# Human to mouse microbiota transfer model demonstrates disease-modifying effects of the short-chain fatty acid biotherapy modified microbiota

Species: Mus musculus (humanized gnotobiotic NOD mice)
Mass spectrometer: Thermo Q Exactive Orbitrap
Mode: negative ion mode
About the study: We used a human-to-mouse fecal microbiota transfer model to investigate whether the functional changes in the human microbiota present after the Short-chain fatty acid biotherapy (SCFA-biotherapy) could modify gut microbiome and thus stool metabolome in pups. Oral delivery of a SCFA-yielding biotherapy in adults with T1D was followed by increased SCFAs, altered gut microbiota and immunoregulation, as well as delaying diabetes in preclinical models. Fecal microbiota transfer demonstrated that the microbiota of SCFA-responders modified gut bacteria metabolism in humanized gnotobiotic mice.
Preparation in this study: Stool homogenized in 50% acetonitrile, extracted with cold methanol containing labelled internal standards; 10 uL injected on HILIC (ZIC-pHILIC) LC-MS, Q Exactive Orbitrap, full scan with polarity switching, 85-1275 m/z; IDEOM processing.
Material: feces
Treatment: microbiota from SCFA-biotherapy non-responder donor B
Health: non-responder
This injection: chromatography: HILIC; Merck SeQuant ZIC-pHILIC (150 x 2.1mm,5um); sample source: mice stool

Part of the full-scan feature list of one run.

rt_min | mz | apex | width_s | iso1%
7.82 | 373.129 | 6.9e5 | 15 | -
7.82 | 357.118 | 5.8e5 | 22 | -
7.82 | 329.136 | 5.6e5 | 12 | -
7.84 | 256.094 | 1.6e6 | 13 | -
7.84 | 125.900 | 1.1e6 | 141 | -
7.84 | 459.128 | 9.3e5 | 13 | -
7.84 | 241.108 | 8.1e5 | 33 | -
7.84 | 314.136 | 7.7e5 | 10 | -
7.84 | 255.099 | 6.4e5 | 24 | -
7.84 | 451.328 | 6.1e5 | 83 | -
7.84 | 326.088 | 5.7e5 | 13 | -
7.84 | 249.088 | 5.4e5 | 8 | -
7.84 | 207.077 | 5.2e5 | 6 | -
7.84 | 296.077 | 5.1e5 | 25 | -
7.85 | 211.072 | 1.6e6 | 24 | -
7.85 | 165.081 | 8.3e5 | 12 | -
7.85 | 363.145 | 7.9e5 | 15 | -
7.85 | 189.056 | 7.2e5 | 9 | -
7.85 | 226.018 | 6.0e5 | 15 | -
7.85 | 134.047 | 5.9e5 | 12 | -
7.85 | 327.107 | 5.6e5 | 15 | -
7.85 | 265.071 | 4.8e5 | 23 | -
7.85 | 276.087 | 3.7e5 | 9 | -
7.87 | 188.035 | 1.1e6 | 11 | -
7.87 | 286.043 | 4.7e5 | 7 | -
7.88 | 267.146 | 7.2e5 | 24 | -
7.88 | 347.145 | 7.0e5 | 15 | -
7.88 | 321.028 | 6.5e5 | 15 | -
7.88 | 234.088 | 6.5e5 | 23 | -
7.88 | 430.135 | 6.4e5 | 15 | -
7.88 | 170.046 | 4.8e5 | 10 | -
7.90 | 240.060 | 1.7e6 | 15 | -
7.90 | 315.108 | 1.5e6 | 19 | -
7.90 | 461.107 | 1.3e6 | 21 | -
7.90 | 218.013 | 1.1e6 | 10 | -
7.90 | 114.936 | 9.0e5 | 61 | -
7.90 | 453.101 | 6.0e5 | 12 | -
7.90 | 203.035 | 5.9e5 | 8 | -
7.90 | 187.038 | 5.0e5 | 5 | -
7.90 | 331.101 | 4.5e5 | 11 | -
7.91 | 129.056 | 3.0e6 | 15 | -
7.91 | 554.139 | 8.4e5 | 15 | -
7.91 | 282.252 | 6.8e5 | 52 | -
7.91 | 206.075 | 6.2e5 | 10 | -
7.91 | 130.087 | 5.7e5 | 20 | -
7.91 | 305.105 | 5.2e5 | 17 | -
7.91 | 312.157 | 4.8e5 | 14 | -
7.91 | 272.062 | 4.1e5 | 15 | -
7.93 | 233.046 | 4.8e5 | 17 | -
7.93 | 521.130 | 4.6e5 | 38 | -
7.94 | 253.108 | 1.0e6 | 16 | -
7.94 | 269.097 | 6.7e5 | 11 | -
7.94 | 335.078 | 6.0e5 | 19 | -
7.94 | 283.094 | 4.9e5 | 12 | -
7.94 | 433.160 | 4.2e5 | 9 | -
7.94 | 385.144 | 3.9e5 | 9 | -
7.96 | 179.034 | 1.9e6 | 24 | -
7.96 | 349.152 | 1.7e6 | 20 | -
7.96 | 318.109 | 1.6e6 | 18 | -
7.96 | 358.198 | 7.6e5 | 13 | -
7.96 | 324.080 | 7.3e5 | 16 | -
7.96 | 307.103 | 5.9e5 | 16 | -
7.96 | 239.092 | 4.9e5 | 13 | -
7.96 | 153.030 | 4.0e5 | 12 | -
7.97 | 225.059 | 6.8e5 | 23 | -
7.97 | 250.107 | 5.7e5 | 8 | -
7.97 | 439.172 | 5.7e5 | 11 | -
7.97 | 235.072 | 5.4e5 | 13 | -
7.97 | 321.061 | 5.2e5 | 15 | -
7.97 | 227.076 | 5.0e5 | 14 | -
7.97 | 201.022 | 5.0e5 | 7 | -
7.99 | 233.032 | 6.2e5 | 6 | -
7.99 | 372.129 | 5.9e5 | 17 | -
7.99 | 436.124 | 5.8e5 | 21 | -
7.99 | 265.038 | 4.9e5 | 12 | -
7.99 | 219.051 | 4.4e5 | 6 | -
8.01 | 331.119 | 2.6e6 | 21 | 24
8.01 | 188.093 | 2.3e6 | 43 | -
8.01 | 190.022 | 1.5e6 | 14 | -
8.01 | 262.085 | 5.6e5 | 15 | -
8.01 | 460.125 | 5.4e5 | 9 | -
8.02 | 144.045 | 3.2e6 | 16 | -
8.02 | 190.018 | 2.6e6 | 12 | -
8.02 | 266.090 | 9.5e5 | 15 | -
8.02 | 231.077 | 7.4e5 | 20 | -
8.02 | 193.098 | 7.2e5 | 15 | -
8.02 | 163.040 | 6.6e5 | 12 | -
8.02 | 191.035 | 6.0e5 | 17 | -
8.02 | 325.140 | 5.8e5 | 10 | -
8.02 | 223.072 | 5.3e5 | 50 | -
8.02 | 116.050 | 5.3e5 | 14 | -
8.02 | 150.056 | 4.8e5 | 10 | -
8.02 | 109.029 | 3.7e5 | 6 | -
8.04 | 190.069 | 2.3e6 | 15 | -
8.04 | 316.082 | 2.2e6 | 14 | -
8.04 | 361.129 | 1.1e6 | 20 | -
8.04 | 246.043 | 5.7e5 | 21 | -
8.04 | 279.088 | 5.4e5 | 14 | -
8.04 | 377.217 | 4.8e5 | 17 | -
8.04 | 305.160 | 4.7e5 | 9 | -
